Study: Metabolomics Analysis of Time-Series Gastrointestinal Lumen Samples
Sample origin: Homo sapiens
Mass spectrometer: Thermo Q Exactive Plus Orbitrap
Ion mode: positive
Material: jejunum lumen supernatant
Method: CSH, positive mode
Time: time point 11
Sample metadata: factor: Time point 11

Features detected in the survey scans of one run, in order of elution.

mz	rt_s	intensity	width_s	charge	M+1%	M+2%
738.7085	709	1.5e5	3	-	-	-
216.0800	709	1.4e5	4	-	-	-
372.3208	709	1.3e5	7	-	-	-
149.1330	709	7.2e5	4	-	-	-
189.1644	709	5.4e5	4	-	-	-
219.2115	709	5.4e5	5	-	-	-
217.1958	709	5.3e5	4	-	-	-
159.2604	709	4.7e5	5	-	-	-
145.1017	709	3.8e5	4	-	-	-
386.3801	709	3.5e5	4	-	-	-
245.2276	709	3.1e5	4	-	-	-
159.1532	709	2.9e5	5	-	-	-
724.3472	709	2.5e5	5	-	-	-
131.0860	709	1.5e5	4	-	-	-
159.1174	709	1.4e5	5	-	-	-
179.1800	709	1.4e5	4	-	-	-
214.1451	710	7.3e5	4	-	-	-
391.2561	710	2.6e5	7	-	-	-
357.8347	710	2.5e5	5	2	70	-
302.1418	710	2.3e5	3	-	-	-
214.0645	710	2.0e5	9	-	-	-
193.1960	710	1.4e5	5	-	-	-
271.2430	710	1.3e5	4	-	-	-
214.0713	710	4.0e5	24	-	-	-
258.2308	710	2.3e5	4	-	-	-
233.2275	711	4.5e5	5	-	-	-
205.1959	711	3.6e5	4	-	-	-
201.1645	711	3.1e5	5	-	-	-
358.0849	711	3.1e5	4	-	-	-
1416.3462	711	8.1e5	4	1	38	-
780.7624	711	7.4e5	5	1	50	-
447.3484	711	6.9e5	11	-	-	-
369.3176	711	6.2e5	4	-	-	-
371.3171	711	5.9e5	12	-	-	-
247.2431	711	3.6e5	4	-	-	-
261.2589	711	2.8e5	3	-	-	-
732.6651	711	2.2e5	2	-	-	-
370.4860	711	1.2e5	2	-	-	-
304.1786	712	4.2e5	2	-	-	-
214.1095	712	3.1e5	2	-	-	-
232.1150	712	1.3e5	85	-	-	-
318.2417	713	2.6e5	14	-	-	-
498.9033	713	2.4e5	6	-	-	-
200.1927	713	1.9e5	7	-	-	-
196.2209	713	1.3e5	11	-	-	-
214.0351	714	7.8e5	4	-	-	-
210.0592	714	2.0e5	10	-	-	-
676.8671	714	1.5e5	4	-	-	-
214.1453	715	6.7e5	5	-	-	-
214.0326	716	8.4e5	2	1	7	-
214.1515	716	4.7e5	2	-	-	-
214.1130	716	1.9e5	8	-	-	-
908.8689	716	3.1e5	3	1	65	-
372.0481	716	1.3e5	3	-	-	-
743.6709	716	1.2e5	2	-	-	-
978.9461	716	1.2e5	2	-	-	-
540.8916	717	5.2e5	15	-	-	-
731.6689	717	2.3e5	3	1	50	-
913.8229	717	1.9e5	2	1	58	-
1193.0407	717	1.5e5	1	1	75	-
992.9624	717	1.3e5	2	-	-	-
334.2366	717	1.3e5	3	-	-	-
608.8792	717	3.9e5	15	-	-	-
692.8375	717	2.4e5	9	-	-	-
288.9233	717	2.1e5	9	-	-	-
1126.0539	717	1.9e5	2	-	-	-
128.9541	717	1.4e5	3	-	-	-
744.8544	717	1.3e5	5	-	-	-
257.1693	717	1.2e5	3	-	-	-
532.8596	717	1.1e5	2	-	-	-
429.2417	718	3.6e5	12	1	33	-
214.1061	718	5.9e5	11	-	-	-
214.0644	718	1.3e5	3	-	-	-
220.9352	718	1.2e5	12	-	-	-
213.2285	718	2.1e5	7	-	-	-
214.9577	718	2.0e5	5	-	-	-
214.1163	718	1.7e5	7	-	-	-
214.0679	719	2.2e5	11	-	-	-
214.0569	719	1.8e5	4	-	-	-
198.1970	719	1.4e5	11	-	-	-
140.9977	719	1.4e5	5	-	-	-
217.1058	719	1.3e5	8	-	-	-
214.1275	719	1.3e5	4	-	-	-
142.1596	719	1.2e5	5	-	-	-
1132.0228	720	3.0e5	2	-	-	-
422.3280	720	2.1e5	5	-	-	-
214.0344	720	8.6e5	12	-	-	-
172.1339	720	1.6e5	5	-	-	-
341.3177	720	1.3e5	5	-	-	-
530.8626	721	2.2e5	16	-	-	-
803.5452	721	1.9e5	3	-	-	-
252.0469	721	1.3e5	10	-	-	-
196.1810	721	1.7e5	9	-	-	-
215.1058	721	1.5e5	9	-	-	-
301.1485	722	1.1e5	9	-	-	-
180.1603	722	1.4e5	6	-	-	-
131.1566	722	1.3e5	4	-	-	-
409.3844	722	5.5e5	3	1	34	-
752.7309	722	2.7e5	3	1	46	-
750.5609	722	1.9e5	2	-	-	-
757.6858	722	1.7e5	4	-	-	-
343.3332	723	2.1e5	6	-	-	-
159.0272	723	2.0e5	19	-	-	-
196.1810	723	1.7e5	11	-	-	-
478.4310	723	1.5e5	15	-	-	-
214.1199	723	1.4e5	2	-	-	-
682.8086	723	1.3e5	8	-	-	-
284.9945	723	1.2e5	5	-	-	-
200.0746	724	4.1e5	56	-	-	-
556.8622	724	2.5e5	16	-	-	-
304.2622	724	1.4e5	7	-	-	-
425.4478	724	1.4e5	5	-	-	-
666.8375	724	1.2e5	4	-	-	-
450.3594	724	4.0e5	48	1	36	-
534.4539	724	3.4e5	49	-	-	-
449.3391	724	3.1e5	13	-	-	-
436.3278	724	3.0e5	16	-	-	-
760.8294	724	2.9e5	2	-	-	-
438.3501	724	2.4e5	18	-	-	-
391.2562	724	1.9e5	15	-	-	-
354.8960	724	1.8e5	15	-	-	-
258.1507	724	1.6e5	6	-	-	-
506.4223	724	1.6e5	6	-	-	-
399.3600	724	1.5e5	5	-	-	-
352.2473	724	1.5e5	2	-	-	-
198.9575	724	1.3e5	6	-	-	-
142.0043	725	4.6e5	8	-	-	-
848.9398	725	1.3e5	2	-	-	-
126.1111	725	1.2e5	9	-	-	-
214.0303	726	7.4e5	4	-	-	-
588.8211	726	1.5e5	2	-	-	-
1195.1307	727	8.1e5	2	1	106	41
1200.0855	727	2.2e5	2	1	94	-
252.2331	727	1.3e5	4	-	-	-
287.1802	727	1.1e5	17	-	-	-
159.0273	728	1.7e5	14	-	-	-
764.5777	728	1.3e5	2	-	-	-
419.3173	728	1.2e5	9	-	-	-
130.1539	728	1.3e5	6	-	-	-
457.4382	728	1.2e5	7	-	-	-
214.0748	729	7.6e5	49	-	-	-
198.1776	729	3.3e5	30	-	-	-
130.1653	729	1.2e5	4	-	-	-
214.0312	730	7.7e5	5	-	-	-
409.3843	730	2.2e5	2	-	-	-
172.1339	730	1.6e5	6	-	-	-
196.1665	730	4.0e5	4	-	-	-
381.2995	730	1.4e5	3	-	-	-
362.0189	730	1.3e5	4	-	-	-
297.2914	731	3.5e5	51	-	-	-
344.8673	731	1.4e5	4	-	-	-
214.1500	731	8.3e5	2	-	-	-
170.1182	731	1.6e5	4	-	-	-
196.1199	731	1.3e5	8	-	-	-
239.2257	732	7.3e5	42	-	-	-
1263.1906	732	5.1e5	2	1	91	-
283.2838	732	3.7e5	36	-	-	-
278.2491	732	1.7e5	3	-	-	-
472.4381	732	1.7e5	6	-	-	-
386.3839	732	1.7e5	5	-	-	-
354.3131	732	1.2e5	7	-	-	-
188.0545	732	5.1e5	48	-	-	-
315.2113	733	5.1e5	38	-	-	-
214.1097	733	3.1e5	5	-	-	-
304.0604	733	1.4e5	3	-	-	-
400.8291	733	1.3e5	2	-	-	-
214.0369	734	4.5e5	4	-	-	-
158.0201	734	1.6e5	4	-	-	-
515.4259	734	1.3e5	5	-	-	-
284.9945	734	1.3e5	4	-	-	-
663.4570	734	1.3e5	4	-	-	-
225.1969	734	2.7e5	47	-	-	-
214.1165	734	1.9e5	9	-	-	-
206.8947	734	1.8e5	6	-	-	-
196.1599	734	1.6e5	7	-	-	-
394.2949	734	1.4e5	7	-	-	-
140.9978	734	1.4e5	5	-	-	-
429.2420	734	1.3e5	3	-	-	-
135.1021	735	6.0e5	50	-	-	-
130.1538	735	1.4e5	11	-	-	-
214.0713	735	4.4e5	32	-	-	-
259.1484	735	3.4e5	46	-	-	-
391.2561	736	2.0e5	12	-	-	-
125.1078	736	8.3e5	20	-	-	-
302.1991	736	1.3e5	8	-	-	-
214.1203	737	1.6e5	5	-	-	-
188.1287	737	1.2e5	8	-	-	-
214.0679	737	2.3e5	14	-	-	-
268.2283	737	1.8e5	2	-	-	-
220.0518	738	1.8e5	22	-	-	-
301.1956	738	7.1e5	50	-	-	-
367.3375	738	6.0e5	3	1	32	-
297.2632	738	3.0e5	43	-	-	-
647.5786	738	2.2e5	2	-	-	-
310.2390	738	1.9e5	11	-	-	-
152.1440	738	1.4e5	4	-	-	-
158.0353	739	1.7e5	37	-	-	-
284.2786	739	1.2e5	15	-	-	-
151.0971	739	2.0e5	7	-	-	-
196.1811	739	1.7e5	12	-	-	-
